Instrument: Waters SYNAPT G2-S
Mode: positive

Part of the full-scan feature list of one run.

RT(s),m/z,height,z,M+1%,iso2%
131,151.111,1.6e3,-,-,-
131,159.116,1.6e3,-,-,-
131,123.080,1.1e3,-,-,-
140,233.079,1.9e3,-,-,-
140,371.129,1.9e3,-,-,-
140,135.080,1.6e3,-,-,-
140,107.085,1.5e3,-,-,-
140,421.107,1.3e3,-,-,-
140,245.077,1.2e3,-,-,-
140,327.176,1.1e3,-,-,-
140,415.158,8.7e2,-,-,-
145,339.103,2.3e3,-,-,-
145,311.181,2.2e3,-,-,-
145,121.101,2.1e3,-,-,-
145,251.086,2.1e3,-,-,-
145,328.116,1.7e3,-,-,-
145,318.225,1.1e3,-,-,-
145,269.171,1.1e3,-,-,-
145,217.085,7.0e2,-,-,-
148,353.155,2.4e3,-,-,-
148,175.074,2.2e3,-,-,-
148,291.121,1.3e3,-,-,-
148,465.134,1.1e3,-,-,-
152,298.071,1.8e3,-,-,-
152,265.103,1.6e3,-,-,-
152,453.172,1.5e3,-,-,-
152,133.064,1.4e3,-,-,-
152,181.067,1.4e3,-,-,-
152,195.099,9.7e2,-,-,-
156,293.135,2.0e3,-,-,-
156,369.113,1.0e3,-,-,-
156,152.985,9.2e2,-,-,-
160,275.160,2.4e3,-,-,-
160,401.178,1.7e3,-,-,-
160,161.132,9.9e2,-,-,-
160,205.121,6.6e2,-,-,-
165,309.166,1.4e3,-,-,-
165,343.135,1.3e3,-,-,-
165,417.112,1.2e3,-,-,-
165,531.201,1.1e3,-,-,-
